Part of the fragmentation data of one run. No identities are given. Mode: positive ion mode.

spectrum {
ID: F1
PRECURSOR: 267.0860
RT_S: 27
122.0730, int 28
133.0608, int 5
136.0618, int 100
137.0587, int 11
144.0486, int 14
147.0448, int 12
161.0588, int 4
162.0304, int 9
177.0060, int 6
177.0564, int 32
192.0433, int 9
}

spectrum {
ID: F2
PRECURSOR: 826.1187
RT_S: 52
188.0705, int 26
189.0730, int 3
203.0530, int 3
205.0975, int 14
622.0290, int 100
623.0315, int 15
624.0320, int 2
}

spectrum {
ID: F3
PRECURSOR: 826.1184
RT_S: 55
188.0706, int 27
189.0734, int 4
205.0969, int 14
206.1008, int 2
622.0287, int 100
623.0317, int 14
}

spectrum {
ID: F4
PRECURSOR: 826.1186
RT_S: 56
188.0708, int 26
189.0733, int 4
205.0975, int 16
622.0292, int 100
623.0330, int 14
624.0349, int 2
}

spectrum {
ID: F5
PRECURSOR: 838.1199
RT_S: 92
144.0805, int 18
217.0969, int 28
218.0989, int 5
622.0281, int 100
623.0311, int 20
624.0311, int 3
}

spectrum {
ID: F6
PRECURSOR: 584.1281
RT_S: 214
229.1456, int 5
377.0647, int 4
391.0804, int 6
407.0731, int 4
429.0500, int 6
437.0869, int 15
449.0840, int 13
461.0767, int 9
467.0951, int 11
468.0942, int 4
471.0657, int 4
479.0989, int 22
480.0971, int 5
497.1074, int 30
498.0964, int 6
503.0898, int 4
509.1082, int 8
527.1140, int 16
528.1159, int 8
533.1064, int 12
551.0635, int 6
551.1136, int 24
552.1169, int 8
558.0172, int 20
569.1270, int 100
570.1304, int 20
}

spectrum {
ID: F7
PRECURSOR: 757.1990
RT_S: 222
133.0284, int 8
161.0240, int 10
193.0489, int 100
194.0485, int 10
283.0546, int 8
313.0704, int 6
325.0650, int 9
337.0753, int 8
349.0685, int 12
355.1025, int 24
356.1063, int 6
362.0686, int 6
367.0773, int 11
377.0775, int 6
379.0801, int 11
391.0854, int 7
398.0580, int 6
409.0908, int 17
481.1109, int 6
499.1005, int 6
517.1127, int 7
529.1313, int 9
547.1241, int 7
548.1443, int 7
571.1197, int 7
601.1376, int 16
602.1335, int 7
619.1428, int 6
622.0392, int 8
637.1561, int 11
667.1680, int 14
691.1625, int 21
692.1674, int 8
721.1816, int 20
723.1646, int 5
739.1912, int 10
}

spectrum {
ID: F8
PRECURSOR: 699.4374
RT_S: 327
229.0734, int 3
247.0842, int 4
269.1049, int 2
277.2166, int 2
287.1144, int 3
353.2282, int 5
367.1843, int 3
369.1963, int 37
370.1997, int 7
373.1948, int 3
375.2132, int 4
387.1181, int 2
387.2069, int 100
388.2076, int 24
389.2094, int 4
405.2196, int 3
697.3721, int 3
697.4231, int 2
699.4355, int 18
}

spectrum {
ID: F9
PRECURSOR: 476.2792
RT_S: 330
95.0864, int 3
109.1027, int 5
121.1021, int 4
135.1193, int 3
137.1346, int 4
147.1176, int 8
165.1275, int 3
173.1330, int 3
261.2191, int 4
279.2312, int 21
280.2355, int 4
297.2443, int 4
304.2631, int 100
305.2672, int 26
473.3701, int 5
}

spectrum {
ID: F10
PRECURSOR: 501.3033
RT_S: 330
337.2357, int 4
387.2065, int 5
499.2885, int 81
501.3032, int 100
}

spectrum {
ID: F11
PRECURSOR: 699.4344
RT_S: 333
229.0760, int 5
247.0915, int 5
353.2300, int 12
367.1862, int 5
369.1979, int 28
370.1978, int 6
371.2110, int 5
375.2040, int 6
385.1898, int 7
387.1467, int 7
387.2061, int 100
388.2101, int 30
410.2234, int 4
699.4382, int 23
}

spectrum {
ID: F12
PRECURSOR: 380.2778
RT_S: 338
151.0743, int 7
163.0736, int 7
275.2016, int 7
292.2291, int 4
346.2752, int 12
363.3000, int 11
364.3016, int 3
378.2617, int 3
380.2773, int 100
}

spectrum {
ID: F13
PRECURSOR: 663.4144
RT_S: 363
241.1105, int 2
259.1228, int 6
299.1161, int 3
335.2183, int 5
351.1844, int 91
352.1880, int 17
353.1912, int 3
369.1944, int 100
370.1987, int 20
387.2039, int 3
622.0269, int 3
663.4144, int 18
}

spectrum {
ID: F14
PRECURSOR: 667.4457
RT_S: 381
259.1228, int 3
353.2005, int 44
354.2033, int 9
371.2108, int 100
372.2148, int 20
373.2165, int 3
389.2204, int 12
390.2252, int 3
622.0296, int 7
667.4464, int 24
}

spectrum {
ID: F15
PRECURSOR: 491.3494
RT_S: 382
81.0715, int 3
95.0847, int 2
109.1014, int 4
121.1020, int 3
123.1170, int 3
137.1323, int 3
139.1116, int 4
173.1329, int 2
209.1538, int 2
217.0770, int 3
241.0746, int 6
247.0849, int 2
259.0857, int 19
261.2213, int 7
262.2241, int 2
277.0948, int 9
279.2324, int 25
280.2413, int 4
334.2265, int 10
334.7289, int 4
335.1906, int 5
336.2267, int 2
353.1388, int 2
353.2000, int 91
354.2023, int 21
355.2080, int 3
371.2099, int 100
372.2143, int 26
373.2162, int 2
375.1991, int 2
389.2186, int 3
}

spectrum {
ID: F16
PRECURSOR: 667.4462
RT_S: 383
259.0858, int 3
277.0956, int 2
351.2116, int 4
353.2003, int 88
354.2033, int 16
355.2069, int 3
371.2108, int 100
372.2144, int 18
373.2153, int 3
389.2217, int 2
622.0250, int 3
667.4452, int 25
}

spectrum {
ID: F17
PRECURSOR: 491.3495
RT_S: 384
95.0880, int 5
241.0767, int 8
259.0826, int 24
277.0956, int 11
279.2339, int 17
280.2308, int 6
297.2443, int 8
334.7281, int 7
353.2000, int 73
354.2056, int 20
371.2105, int 100
372.2137, int 22
}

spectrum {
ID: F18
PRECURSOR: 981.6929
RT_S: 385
353.2025, int 27
354.2052, int 5
357.1985, int 3
359.2132, int 4
371.2105, int 31
372.2134, int 6
389.2192, int 3
665.4296, int 11
666.4393, int 6
667.4442, int 100
668.4474, int 42
669.4504, int 11
}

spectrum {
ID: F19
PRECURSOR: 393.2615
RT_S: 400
333.1742, int 5
393.2606, int 100
}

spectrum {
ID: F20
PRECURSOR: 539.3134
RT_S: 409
86.0961, int 5
104.1071, int 31
146.9819, int 19
184.0719, int 3
337.2057, int 3
337.2750, int 17
439.2215, int 3
473.2028, int 4
483.2483, int 100
484.2523, int 17
485.2549, int 2
502.3284, int 6
537.3026, int 4
539.3133, int 7
}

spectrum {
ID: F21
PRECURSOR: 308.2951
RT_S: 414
123.0432, int 17
193.1213, int 100
194.1281, int 14
308.2949, int 34
}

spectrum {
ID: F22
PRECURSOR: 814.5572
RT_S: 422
104.1064, int 14
459.2487, int 40
460.2536, int 10
518.3218, int 100
519.3249, int 23
520.3289, int 5
}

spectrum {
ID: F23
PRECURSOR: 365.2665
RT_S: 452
81.0689, int 4
109.1004, int 3
123.1166, int 3
307.2650, int 18
308.2665, int 8
365.2673, int 100
}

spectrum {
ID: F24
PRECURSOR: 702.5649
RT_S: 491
348.2872, int 100
349.2893, int 16
374.2981, int 6
377.2661, int 34
378.2757, int 7
}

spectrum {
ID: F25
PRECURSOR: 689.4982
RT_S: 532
337.2405, int 3
393.2637, int 3
394.2588, int 2
686.4726, int 2
687.4839, int 7
689.4960, int 100
}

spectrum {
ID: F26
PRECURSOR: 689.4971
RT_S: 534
337.2385, int 3
338.2372, int 2
393.2667, int 3
687.4803, int 20
689.4962, int 100
}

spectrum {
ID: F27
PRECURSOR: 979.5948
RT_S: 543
261.2194, int 1
282.2802, int 1
304.2642, int 1
306.2785, int 4
307.2830, int 1
308.3004, int 1
335.2540, int 1
336.2637, int 1
337.2771, int 1
338.2781, int 1
339.2830, int 1
573.4838, int 1
575.5039, int 2
576.5137, int 1
599.5035, int 1
615.4968, int 1
616.4984, int 2
617.5137, int 1
683.3668, int 1
684.3636, int 1
699.3484, int 1
700.3630, int 1
817.5336, int 1
977.6840, int 1
979.5981, int 100
}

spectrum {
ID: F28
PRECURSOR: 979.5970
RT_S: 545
261.2230, int 1
262.2266, int 1
282.2830, int 1
304.2633, int 2
306.2378, int 1
306.2808, int 3
307.2896, int 1
308.2951, int 1
335.2605, int 1
336.2594, int 1
337.2713, int 1
338.2764, int 1
339.2868, int 1
573.4843, int 1
575.5017, int 3
576.5111, int 1
615.5029, int 1
616.5007, int 2
617.5037, int 1
683.3683, int 2
684.3652, int 1
699.3562, int 1
817.5367, int 1
977.5717, int 1
979.5967, int 100
}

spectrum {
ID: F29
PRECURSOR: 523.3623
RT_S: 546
203.0611, int 4
521.3498, int 4
523.3608, int 100
}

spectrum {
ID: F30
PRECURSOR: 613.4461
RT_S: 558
333.2086, int 7
335.2191, int 100
336.2220, int 24
425.3344, int 5
558.0217, int 10
613.4429, int 53
}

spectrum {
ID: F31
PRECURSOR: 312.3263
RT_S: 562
88.0764, int 13
312.3263, int 100
}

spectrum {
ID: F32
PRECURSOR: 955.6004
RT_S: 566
261.2208, int 3
262.2217, int 2
263.2352, int 2
279.2337, int 3
282.2812, int 5
313.2716, int 3
314.2758, int 2
335.2624, int 3
336.2639, int 2
337.2744, int 17
338.2779, int 3
353.2709, int 9
615.4598, int 2
615.5027, int 6
659.3504, int 2
699.3476, int 3
777.5508, int 3
953.5739, int 5
955.5974, int 100
}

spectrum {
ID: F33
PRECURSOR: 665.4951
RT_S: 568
277.2124, int 4
409.2580, int 4
622.0351, int 11
663.4814, int 5
665.4967, int 100
}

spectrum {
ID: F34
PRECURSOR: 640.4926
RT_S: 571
335.2180, int 45
336.2244, int 8
640.4907, int 100
}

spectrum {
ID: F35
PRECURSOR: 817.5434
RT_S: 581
184.0740, int 38
185.0782, int 3
337.2712, int 2
521.3112, int 4
522.3101, int 3
537.3076, int 8
538.3083, int 4
814.5767, int 2
815.5303, int 7
817.5431, int 100
}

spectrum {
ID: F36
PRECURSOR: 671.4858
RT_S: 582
226.2198, int 2
282.2863, int 2
321.3150, int 5
337.2323, int 4
338.3437, int 19
339.3425, int 2
393.2611, int 4
575.5050, int 4
576.5140, int 2
669.4726, int 3
671.4870, int 100
}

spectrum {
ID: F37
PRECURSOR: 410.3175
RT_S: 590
81.0693, int 4
93.0691, int 2
95.0861, int 4
107.0854, int 4
109.1010, int 6
121.1006, int 4
122.0714, int 2
123.0804, int 3
123.1165, int 3
133.1005, int 3
135.0790, int 4
135.1157, int 4
137.1311, int 2
147.1187, int 3
149.1325, int 4
150.0674, int 23
151.0751, int 100
152.0788, int 9
161.1304, int 3
163.0753, int 4
163.1490, int 2
165.0888, int 2
175.0768, int 2
177.0913, int 4
189.0916, int 15
190.0947, int 3
191.1069, int 26
192.1101, int 5
203.1063, int 5
203.1771, int 3
205.1221, int 4
206.1292, int 6
217.1213, int 3
218.1297, int 2
231.1364, int 2
410.3186, int 5
}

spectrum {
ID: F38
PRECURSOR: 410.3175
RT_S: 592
81.0710, int 5
93.0687, int 2
95.0862, int 5
107.0864, int 5
109.1002, int 8
121.1035, int 4
122.0712, int 3
123.0812, int 3
123.1171, int 2
135.1183, int 6
137.1315, int 3
147.1164, int 4
149.1328, int 4
150.0673, int 30
151.0751, int 100
152.0790, int 11
161.1337, int 4
163.0749, int 5
163.1091, int 4
163.1469, int 2
165.0911, int 3
175.0729, int 4
175.1464, int 2
177.0891, int 4
189.0905, int 16
190.0994, int 3
191.1066, int 27
192.1108, int 5
203.1069, int 7
203.1787, int 4
205.1235, int 4
206.1288, int 7
217.1225, int 3
218.1286, int 4
231.1338, int 2
410.3167, int 4
}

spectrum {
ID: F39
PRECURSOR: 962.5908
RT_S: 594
307.2648, int 1
336.2579, int 1
337.2745, int 2
338.2743, int 1
681.3463, int 6
682.3491, int 2
683.3638, int 4
684.3640, int 2
799.5389, int 2
962.5897, int 100
}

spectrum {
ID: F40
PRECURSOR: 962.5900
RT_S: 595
263.2394, int 2
307.2610, int 1
335.2534, int 1
337.2743, int 2
338.2733, int 1
681.3445, int 5
682.3505, int 2
683.3637, int 5
684.3575, int 2
799.5472, int 1
962.5907, int 100
}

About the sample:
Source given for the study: food metagenome
Mass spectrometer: maXis
Preparation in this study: Ethanol extraction of food samples; C18 reversed-phase UHPLC on a Bruker maXis Impact, positive-mode LC-MS/MS.
Extract: ethanol
Material: semolina flour
Food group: Wheat_rolled_cooked_NS_as_to_fat_added_in_cooking
Method: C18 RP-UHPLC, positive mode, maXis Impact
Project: GFOP - Food - Plate15 grain
